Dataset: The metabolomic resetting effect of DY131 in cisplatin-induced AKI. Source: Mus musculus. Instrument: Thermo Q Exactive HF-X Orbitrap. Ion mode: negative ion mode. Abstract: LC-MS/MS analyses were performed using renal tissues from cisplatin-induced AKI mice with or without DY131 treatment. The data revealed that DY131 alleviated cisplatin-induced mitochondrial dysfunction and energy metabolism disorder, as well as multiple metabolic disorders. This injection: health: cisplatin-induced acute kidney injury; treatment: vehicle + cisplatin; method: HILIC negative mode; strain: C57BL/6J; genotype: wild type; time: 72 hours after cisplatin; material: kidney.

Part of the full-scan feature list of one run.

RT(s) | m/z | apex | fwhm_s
211 | 228.124 | 1.6e5 | 4
211 | 125.034 | 5.6e4 | 7
212 | 85.028 | 1.6e5 | 14
212 | 918.614 | 1.4e5 | 5
212 | 168.066 | 1.3e5 | 3
212 | 213.016 | 7.7e4 | 8
212 | 145.013 | 4.8e4 | 5
212 | 102.026 | 1.5e5 | 30
212 | 141.489 | 1.4e5 | 5
212 | 256.013 | 8.7e4 | 8
212 | 180.027 | 8.6e4 | 7
213 | 199.037 | 1.5e5 | 5
213 | 528.309 | 8.2e4 | 5
213 | 174.991 | 6.7e4 | 13
214 | 163.060 | 2.5e5 | 5
214 | 317.160 | 2.3e5 | 4
214 | 290.069 | 1.8e5 | 5
214 | 106.040 | 6.2e4 | 11
215 | 907.535 | 2.6e5 | 5
215 | 506.325 | 1.2e5 | 4
215 | 273.007 | 7.1e4 | 5
215 | 125.899 | 5.7e4 | 8
215 | 167.034 | 3.6e4 | 7
216 | 224.165 | 2.6e5 | 25
216 | 188.092 | 1.8e5 | 4
216 | 843.541 | 1.8e5 | 5
216 | 95.951 | 1.3e5 | 10
216 | 469.099 | 9.3e4 | 15
216 | 206.154 | 5.3e4 | 14
216 | 145.049 | 3.9e4 | 7
217 | 85.003 | 1.2e5 | 103
217 | 262.092 | 1.1e5 | 13
217 | 303.233 | 4.6e4 | 8
217 | 154.050 | 4.6e4 | 8
218 | 244.082 | 1.4e5 | 5
218 | 832.513 | 1.4e5 | 5
218 | 97.028 | 9.4e4 | 5
218 | 125.046 | 8.2e4 | 5
218 | 293.176 | 4.4e4 | 16
219 | 460.282 | 2.4e5 | 4
219 | 74.023 | 1.9e5 | 5
219 | 148.039 | 8.6e4 | 31
219 | 146.024 | 5.1e4 | 13
219 | 149.044 | 4.7e4 | 24
220 | 806.495 | 2.4e5 | 6
220 | 621.387 | 1.7e5 | 4
220 | 781.504 | 1.6e5 | 4
220 | 298.070 | 9.3e4 | 22
220 | 229.155 | 6.6e4 | 6
220 | 462.758 | 6.5e4 | 8
221 | 135.049 | 2.5e5 | 18
221 | 283.264 | 2.0e5 | 14
221 | 147.065 | 1.3e5 | 10
221 | 461.249 | 1.1e5 | 15
221 | 166.050 | 8.4e4 | 108
221 | 94.029 | 5.4e4 | 20
221 | 137.023 | 5.0e4 | 12
221 | 250.144 | 3.5e4 | 14
221 | 568.361 | 2.8e5 | 4
221 | 117.018 | 1.5e5 | 20
221 | 831.501 | 1.0e5 | 8
221 | 171.102 | 9.6e4 | 26
221 | 143.107 | 8.0e4 | 7
221 | 923.503 | 4.2e4 | 6
221 | 289.002 | 4.2e4 | 8
222 | 169.061 | 1.8e5 | 17
222 | 515.288 | 1.0e5 | 4
222 | 242.139 | 1.0e5 | 4
222 | 199.169 | 5.2e4 | 6
223 | 530.300 | 2.9e5 | 4
223 | 325.089 | 1.5e5 | 20
223 | 760.511 | 1.2e5 | 5
223 | 596.356 | 1.2e5 | 4
223 | 409.235 | 1.0e5 | 4
223 | 95.024 | 9.3e4 | 16
223 | 297.243 | 8.6e4 | 5
223 | 196.001 | 8.1e4 | 13
223 | 180.027 | 7.0e4 | 15
223 | 97.757 | 4.9e4 | 7
223 | 258.055 | 4.4e4 | 6
224 | 146.027 | 2.5e5 | 6
224 | 758.499 | 1.9e5 | 5
224 | 177.990 | 1.9e5 | 14
224 | 248.095 | 1.6e5 | 3
224 | 183.076 | 9.0e4 | 13
224 | 246.991 | 4.6e4 | 4
224 | 284.267 | 3.6e4 | 9
224 | 158.909 | 3.3e4 | 15
224 | 282.252 | 2.9e4 | 12
225 | 233.079 | 6.9e4 | 24
226 | 110.035 | 1.3e5 | 24
226 | 234.080 | 7.3e4 | 3
226 | 187.097 | 3.7e4 | 5
227 | 84.044 | 1.3e5 | 4
227 | 261.054 | 4.7e4 | 10
227 | 253.217 | 4.5e4 | 8
227 | 269.212 | 3.8e4 | 5
227 | 185.081 | 2.5e4 | 9
228 | 476.278 | 2.7e5 | 4
228 | 259.013 | 2.5e4 | 7
229 | 168.066 | 6.0e4 | 4
229 | 240.035 | 2.6e4 | 8
229 | 297.152 | 2.5e4 | 7
229 | 136.862 | 1.9e4 | 5
230 | 156.990 | 1.3e5 | 13
230 | 197.042 | 1.2e5 | 7
230 | 130.086 | 9.4e4 | 35
230 | 203.049 | 7.6e4 | 8
231 | 462.297 | 1.6e5 | 3
231 | 170.023 | 4.0e4 | 7
231 | 228.992 | 3.0e4 | 8
231 | 150.055 | 2.6e4 | 5
231 | 236.991 | 1.6e4 | 5
231 | 248.095 | 1.5e5 | 4
231 | 146.965 | 9.1e4 | 6
231 | 254.014 | 7.5e4 | 11
231 | 107.035 | 3.8e4 | 11
231 | 206.154 | 3.6e4 | 6
231 | 90.026 | 3.6e4 | 9
231 | 228.123 | 3.3e4 | 9
231 | 80.964 | 3.1e4 | 5
232 | 246.153 | 2.3e5 | 4
232 | 584.393 | 2.1e5 | 4
232 | 138.019 | 1.8e5 | 254
232 | 137.023 | 4.0e4 | 4
232 | 236.004 | 2.1e4 | 5
233 | 273.127 | 8.3e4 | 5
233 | 223.081 | 5.9e4 | 5
233 | 173.008 | 4.3e4 | 13
233 | 198.076 | 3.4e4 | 5
233 | 103.980 | 3.4e4 | 8
234 | 100.075 | 2.8e5 | 4
234 | 74.024 | 2.2e5 | 5
234 | 313.119 | 6.6e4 | 5
235 | 108.019 | 1.9e5 | 5
235 | 157.122 | 1.3e5 | 71
235 | 161.044 | 1.2e5 | 71
235 | 205.064 | 5.2e4 | 6
235 | 204.029 | 4.2e4 | 4
235 | 118.040 | 4.1e4 | 14
236 | 186.112 | 2.1e5 | 4
236 | 172.060 | 7.5e4 | 19
236 | 105.978 | 6.7e4 | 15
237 | 303.049 | 2.5e5 | 5
237 | 557.135 | 2.2e5 | 5
237 | 803.235 | 1.9e5 | 4
237 | 573.109 | 1.1e5 | 5
237 | 126.030 | 9.1e4 | 16
237 | 425.061 | 8.4e4 | 4
237 | 305.047 | 8.4e4 | 4
237 | 183.076 | 5.0e4 | 5
238 | 92.024 | 7.8e4 | 5
238 | 173.985 | 5.3e4 | 6
239 | 240.098 | 1.4e5 | 7
241 | 307.034 | 2.6e5 | 4
241 | 488.246 | 1.4e5 | 5
241 | 71.013 | 5.1e4 | 5
242 | 114.018 | 8.9e4 | 107
242 | 107.049 | 6.4e4 | 6
243 | 247.013 | 1.4e5 | 5
243 | 171.026 | 1.2e5 | 6
243 | 251.088 | 1.1e5 | 5
244 | 120.037 | 1.1e5 | 6
244 | 226.996 | 6.0e4 | 24
244 | 158.081 | 5.4e4 | 12
245 | 118.040 | 3.2e4 | 6
246 | 227.201 | 4.0e4 | 10
246 | 162.022 | 3.6e4 | 26
247 | 261.028 | 1.4e5 | 5
247 | 193.071 | 1.3e5 | 4
247 | 158.909 | 4.0e4 | 40
247 | 311.168 | 3.8e4 | 14
248 | 145.049 | 1.5e5 | 4
248 | 197.042 | 1.3e5 | 13
249 | 105.978 | 6.4e4 | 26
250 | 95.024 | 7.5e4 | 19
250 | 243.098 | 5.4e4 | 11
251 | 240.098 | 1.5e5 | 10
251 | 143.045 | 1.3e5 | 6
251 | 253.217 | 3.6e4 | 6
251 | 162.055 | 2.8e4 | 7
252 | 150.041 | 1.7e5 | 6
252 | 469.099 | 9.9e4 | 7
252 | 309.170 | 5.7e4 | 17
252 | 303.094 | 5.4e4 | 9
252 | 290.001 | 3.3e4 | 13
253 | 144.011 | 2.9e5 | 9
253 | 218.121 | 2.6e5 | 4
253 | 296.073 | 8.8e4 | 5
253 | 254.014 | 8.8e4 | 22
253 | 211.081 | 3.0e4 | 7
254 | 216.124 | 2.6e5 | 5
254 | 451.089 | 1.0e5 | 7
254 | 302.055 | 9.5e4 | 4
254 | 461.249 | 4.1e4 | 4
254 | 148.039 | 7.3e4 | 69
254 | 165.054 | 2.9e4 | 27
254 | 204.052 | 2.9e4 | 34
254 | 251.103 | 2.2e4 | 6
254 | 239.077 | 1.9e4 | 5
